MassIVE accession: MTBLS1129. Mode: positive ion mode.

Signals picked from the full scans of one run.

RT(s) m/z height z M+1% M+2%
454 753.362 6.3e3 1 40 -
454 804.403 5.3e3 1 45 -
454 360.210 3.6e3 2 62 -
454 455.181 1.5e4 1 21 -
454 714.743 8.0e3 - - -
454 159.076 7.2e3 - - -
454 378.184 4.6e3 2 36 -
454 325.138 4.5e3 - - -
454 703.449 4.1e3 1 40 -
454 529.255 3.5e3 - - -
454 473.414 3.1e3 - - -
455 447.247 5.5e3 - - -
455 740.485 4.7e3 - - -
455 741.404 2.6e4 - - -
455 259.170 1.4e4 1 16 -
455 411.181 1.3e4 1 22 -
455 365.162 7.9e3 - - -
455 717.678 6.2e3 - - -
455 359.165 5.1e3 - - -
455 755.375 4.6e3 1 45 80
455 223.170 4.2e3 - - -
455 400.169 3.8e3 - - -
455 131.084 3.6e3 - - -
455 177.164 3.3e3 - - -
455 627.534 3.3e3 - - -
455 209.155 3.2e3 - - -
455 428.172 3.2e3 - - -
455 135.116 3.1e3 - - -
456 764.523 2.3e4 - - -
456 669.417 2.3e4 1 35 8
456 687.389 1.8e4 1 39 39
456 235.169 1.8e4 - - -
456 782.851 1.8e4 - - -
456 118.064 1.7e4 - - -
456 850.552 1.6e4 1 36 9
456 812.608 1.1e4 - - -
456 703.844 9.5e3 - - -
456 734.567 9.3e3 - - -
456 768.575 9.2e3 - - -
456 207.136 8.8e3 - - -
456 343.787 6.7e3 - - -
456 358.165 6.6e3 - - -
456 725.830 6.5e3 - - -
456 876.569 5.6e3 1 39 -
456 813.683 5.1e3 1 44 20
456 793.548 4.6e3 - - -
456 417.201 4.5e3 - - -
456 203.180 4.5e3 - - -
456 128.061 4.4e3 - - -
456 223.167 4.4e3 - - -
456 767.573 4.1e3 - - -
456 115.053 3.9e3 - - -
456 848.540 3.9e3 - - -
456 792.584 3.8e3 - - -
456 713.448 3.7e3 - - -
456 577.519 3.5e3 1 44 -
456 249.185 3.3e3 - - -
456 605.549 3.3e3 - - -
456 774.599 3.3e3 - - -
456 191.179 3.2e3 - - -
456 794.596 9.0e3 1 30 75
456 744.582 7.0e3 - - -
456 603.533 4.7e3 - - -
456 675.434 4.6e3 1 43 -
456 653.440 3.1e3 1 47 -
456 386.255 3.3e3 - - -
457 480.346 1.9e4 1 23 7
457 429.156 4.0e3 - - -
457 502.331 3.9e3 - - -
457 484.436 3.5e3 - - -
457 282.281 2.5e4 1 20 -
457 313.272 1.5e4 1 19 -
457 425.287 1.1e4 1 21 -
457 217.104 5.3e3 - - -
458 282.277 2.5e4 1 20 -
458 383.278 5.1e3 - - -
458 484.472 3.5e3 - - -
459 280.095 4.0e3 - - -
459 410.471 4.2e3 1 40 -
459 588.533 7.8e3 - - -
459 633.518 4.6e3 1 39 -
459 460.268 3.2e3 - - -
459 247.167 3.1e3 - - -
460 369.209 9.0e3 1 19 -
460 182.962 6.8e3 - - -
460 389.176 4.2e3 - - -
460 375.227 5.8e3 - - -
461 362.251 3.9e3 - - -
462 281.247 2.0e4 - - -
462 766.570 1.7e4 1 31 71
462 834.594 1.4e4 - - -
462 387.182 1.4e4 - - -
462 360.221 1.0e4 - - -
462 344.243 1.0e4 1 33 15
462 723.494 8.5e3 - - -
462 824.554 7.5e3 - - -
462 793.548 6.9e3 - - -
462 341.163 6.8e3 - - -
462 393.197 5.2e3 - - -
462 303.217 4.8e3 - - -
462 713.442 4.6e3 - - -
462 755.537 4.0e3 - - -
462 175.147 3.8e3 - - -
462 334.164 3.7e3 - - -
462 589.536 3.4e3 - - -
462 831.563 3.3e3 - - -
462 751.557 3.1e3 - - -
462 325.212 1.8e4 1 16 -
462 725.830 1.4e4 - - -
462 666.480 1.2e4 1 31 -
462 741.532 1.1e4 1 74 26
462 876.568 9.3e3 1 38 -
462 639.390 8.8e3 1 39 53
462 796.586 7.9e3 1 25 -
462 707.377 7.4e3 - - -
462 728.566 6.4e3 - - -
462 896.539 6.2e3 1 44 -
462 848.541 6.1e3 - - -
462 816.588 5.6e3 1 40 -
462 792.585 4.4e3 - - -
462 818.599 3.5e3 - - -
462 189.165 3.3e3 - - -
462 161.131 3.2e3 - - -
462 461.184 3.1e3 - - -
462 193.160 3.1e3 - - -
462 582.371 5.7e3 - - -
462 765.525 1.0e4 - - -
462 494.316 7.2e3 - - -
462 538.341 6.2e3 - - -
463 357.299 7.9e3 - - -
463 265.253 7.3e3 1 20 -
464 339.289 1.6e4 1 22 -
464 716.549 8.7e3 1 30 -
464 623.503 7.2e3 - - -
464 546.487 6.5e3 1 39 -
465 415.233 6.5e3 1 27 -
465 353.265 4.3e3 - - -
465 744.578 6.0e3 - - -
465 672.525 1.3e4 1 29 8
465 548.538 4.7e3 - - -
465 196.313 3.5e3 - - -
467 280.095 3.8e3 - - -
467 628.499 1.6e4 1 31 -
467 633.455 3.7e3 1 49 -
467 515.357 3.3e3 - - -
468 510.354 1.7e4 1 23 -
468 210.127 3.9e3 - - -
468 460.269 3.6e3 1 44 -
468 258.130 3.5e3 - - -
468 584.472 2.0e4 1 27 -
468 552.401 1.4e4 1 24 -
468 574.382 7.8e3 - - -
468 217.104 6.7e3 - - -
468 589.427 4.7e3 1 51 -
469 104.106 3.7e3 - - -
469 331.262 6.7e3 - - -
469 387.181 3.8e3 - - -
469 375.226 6.0e3 - - -
470 540.448 2.2e4 1 25 -
470 413.267 1.2e4 1 22 -
470 445.334 4.5e3 - - -
470 357.299 2.3e4 1 21 -
470 379.283 2.1e4 1 19 -
470 265.253 1.7e4 1 20 -
470 441.249 9.9e3 1 22 -
470 545.404 6.9e3 1 42 -
470 247.241 6.5e3 1 18 -
470 558.352 4.0e3 - - -
470 99.513 1.2e4 - - -
470 536.373 1.0e4 - - -
470 362.238 4.2e3 - - -
471 496.419 1.6e4 1 27 5
471 501.375 1.2e4 1 30 -
471 578.417 7.9e3 1 21 -
471 626.390 3.5e3 - - -
471 345.211 3.4e3 - - -
471 774.596 3.2e3 - - -
472 307.264 1.9e4 1 21 -
472 363.182 1.5e4 1 22 39
472 495.248 5.4e3 1 26 -
472 100.510 5.2e3 - - -
472 351.227 3.9e3 - - -
472 91.008 3.2e3 - - -
472 473.264 1.9e4 1 21 -
472 457.349 1.6e4 1 24 -
472 433.270 1.3e4 - - -
472 452.395 8.4e3 - - -
472 435.368 6.5e3 - - -
472 166.102 4.3e3 - - -
473 100.956 7.3e3 - - -
473 371.101 7.0e3 1 32 21
473 766.553 6.0e3 - - -
473 355.067 5.9e3 1 35 -
473 167.986 5.0e3 - - -
473 512.501 2.6e4 1 33 5
473 98.960 2.0e4 - - -
473 559.130 1.8e4 1 44 30
473 413.325 1.3e4 1 24 -
473 539.346 1.1e4 - - -
473 391.341 8.4e3 1 26 -
473 91.505 1.6e4 - - -
473 165.989 1.2e4 - - -
473 436.396 3.3e3 - - -
473 369.297 6.1e3 1 17 -
473 438.502 4.8e3 1 33 -
474 217.104 7.4e3 - - -
475 361.235 1.3e4 - - -
475 893.557 5.8e3 - - -
475 69.994 3.8e3 - - -
475 142.988 7.8e3 - - -
475 284.910 4.0e3 - - -
475 471.332 4.0e3 - - -
476 796.521 4.7e3 - - -
476 516.387 4.7e3 1 41 -
476 184.985 2.4e4 - - -
476 565.364 4.7e3 1 37 -
476 582.365 3.9e3 - - -
476 384.308 3.6e3 - - -
477 140.995 1.7e4 - - -
477 472.362 7.9e3 - - -
477 653.318 6.7e3 1 33 -
477 229.142 5.7e3 - - -
477 145.954 5.2e3 - - -
477 236.073 4.8e3 - - -
477 851.554 4.4e3 - - -
477 604.438 3.2e3 - - -
478 428.335 9.7e3 - - -
478 189.113 3.5e3 - - -
478 118.122 1.1e4 - - -
478 186.981 9.0e3 - - -
478 865.522 4.0e3 - - -
479 538.329 1.9e4 1 24 -
479 143.959 1.1e4 - - -
479 494.586 8.7e3 - - -
479 322.347 4.6e3 - - -
479 536.405 3.7e3 - - -
480 125.987 2.6e4 - - -
480 284.297 1.8e4 - - -
480 316.934 4.2e3 - - -
480 132.054 3.2e3 - - -
481 729.588 5.1e3 - - -
481 825.480 3.6e3 1 56 -
481 867.542 2.3e4 1 38 -
481 760.863 1.8e4 - - -
481 184.072 1.4e4 - - -
481 333.278 1.3e4 1 20 -
481 389.197 1.2e4 1 23 41
481 542.356 1.0e4 1 27 -
481 698.528 6.2e3 - - -
481 111.020 6.1e3 - - -
481 882.492 3.8e3 1 69 -
481 763.608 3.3e3 - - -
481 496.371 1.9e4 - - -
481 730.537 1.4e4 1 32 -
481 750.540 7.3e3 - - -
481 377.241 6.8e3 - - -
481 236.073 4.4e3 - - -
481 772.617 4.0e3 1 41 -
482 496.375 2.0e4 - - -
482 518.356 9.6e3 1 23 -
482 697.524 1.6e4 - - -
482 489.361 9.0e3 1 21 -
482 166.107 4.7e3 - - -
482 675.542 1.8e4 1 35 9
482 422.300 6.5e3 1 23 16
483 799.543 6.0e3 - - -
484 560.412 6.4e3 - - -
485 774.597 6.9e3 - - -
487 466.533 6.0e3 1 36 -
487 686.538 3.4e3 1 38 -
487 540.534 1.7e4 1 32 -
487 415.217 5.7e3 1 24 -
488 546.393 5.1e3 1 37 -
488 197.172 2.1e4 - - -
488 642.514 4.9e3 1 30 19
489 670.423 3.6e3 - - -
489 848.541 5.8e3 - - -
489 495.250 4.3e3 1 31 -
489 772.524 3.7e3 - - -
489 818.600 3.1e3 - - -
489 380.208 2.4e4 1 20 37
489 798.541 2.1e4 - - -
489 625.392 2.0e4 1 32 -
489 768.578 2.0e4 1 35 -
489 896.539 1.8e4 1 43 11
489 828.845 1.7e4 - - -
489 754.534 1.7e4 1 23 -
489 854.566 1.6e4 1 42 14
489 766.570 1.6e4 1 32 -
489 834.594 1.4e4 - - -
489 265.253 1.4e4 1 19 -
489 844.524 1.4e4 1 34 47
489 339.182 1.3e4 - - -
489 725.830 1.2e4 - - -
489 413.266 1.2e4 - - -
489 796.585 1.2e4 1 31 -
489 913.527 1.0e4 1 48 -
489 794.598 9.9e3 1 32 -
489 437.198 8.2e3 1 22 -
489 769.477 7.9e3 - - -
489 876.571 6.7e3 1 40 -
489 301.075 6.7e3 1 21 -
489 816.585 6.3e3 1 33 -
489 713.444 5.2e3 - - -
489 783.073 5.1e3 - - -
489 751.560 5.0e3 - - -
489 495.244 4.4e3 1 30 -
489 793.548 4.2e3 - - -
489 740.554 4.0e3 - - -
489 667.483 4.0e3 1 35 -
489 836.611 3.8e3 1 37 -
490 723.537 2.3e4 - - -
490 724.527 1.6e4 - - -
490 790.540 7.2e3 1 40 -
490 415.222 6.5e3 - - -
490 835.664 6.1e3 - - -
490 598.489 5.2e3 - - -
490 341.178 4.7e3 - - -
490 770.490 3.8e3 1 36 -
490 599.495 3.6e3 1 37 -
490 603.443 3.3e3 - - -
490 820.523 3.2e3 1 51 -
490 701.557 1.1e4 1 49 -
490 393.237 3.3e3 1 26 -
490 494.317 8.7e3 - - -
490 149.931 3.3e3 - - -
490 147.931 3.1e3 - - -
491 236.070 5.0e3 - - -
491 158.153 3.4e3 - - -
491 554.464 6.4e3 1 27 14
491 185.115 5.9e3 - - -
492 199.188 7.3e3 - - -
492 510.437 5.2e3 1 24 -
492 354.284 7.0e3 - - -
492 515.389 4.4e3 - - -
492 383.205 8.8e3 - - -
493 357.137 7.9e3 - - -
493 220.023 4.3e3 - - -
493 339.345 3.5e3 - - -
493 194.153 1.5e4 - - -
493 806.855 5.2e3 - - -
494 310.309 2.4e4 1 21 -
494 681.576 5.0e3 1 46 -
494 351.289 3.5e3 - - -
494 772.617 3.4e3 - - -
494 746.601 7.5e3 - - -
494 199.036 3.7e3 - - -
495 651.566 5.9e3 1 39 -
495 496.375 4.9e3 - - -
496 236.070 5.1e3 1 16 -
497 719.630 1.2e4 1 44 13
497 428.335 8.0e3 - - -
497 535.400 3.3e3 2 51 -
497 774.612 3.2e3 - - -
497 744.581 3.3e3 - - -
498 336.325 5.0e3 1 24 -
498 220.023 4.2e3 1 16 -
498 236.070 4.6e3 - - -
499 494.567 9.9e3 1 35 -
499 516.388 5.1e3 - - -
500 149.081 5.4e3 - - -
501 229.142 7.6e3 - - -
502 280.095 4.1e3 - - -
502 425.215 5.9e3 1 24 -
502 247.167 4.9e3 1 17 -
502 220.023 4.6e3 - - -
503 341.306 5.2e3 - - -
503 312.091 4.2e3 1 17 -
503 706.589 6.0e3 - - -
503 166.106 5.9e3 - - -
503 220.026 4.7e3 - - -
503 610.576 4.0e3 1 42 -
504 633.146 6.0e3 1 55 45
506 406.262 5.0e3 - - -
506 582.365 3.6e3 - - -
506 607.251 2.4e4 1 29 6
506 584.262 2.3e4 - - -
506 283.110 6.3e3 - - -
506 583.254 5.8e3 - - -
506 629.231 4.8e3 1 29 -
506 603.220 4.1e3 1 47 -
507 283.106 6.1e3 - - -
507 820.614 4.3e3 1 43 -
507 581.240 4.2e3 1 43 -
507 820.606 4.1e3 1 45 -
508 776.585 8.4e3 1 31 -
508 732.560 2.0e4 1 34 -
508 737.517 5.9e3 1 44 12
509 582.372 3.6e3 - - -
509 693.491 1.1e4 1 34 8
510 688.534 2.6e4 1 34 8
510 284.296 1.7e4 1 3 -
510 209.202 1.4e4 - - -
510 332.333 1.2e4 - - -
510 280.098 8.6e3 - - -
510 366.376 6.1e3 - - -
510 132.055 4.8e3 - - -
510 167.992 4.7e3 - - -
511 649.463 2.1e4 1 34 7
511 229.139 8.6e3 - - -
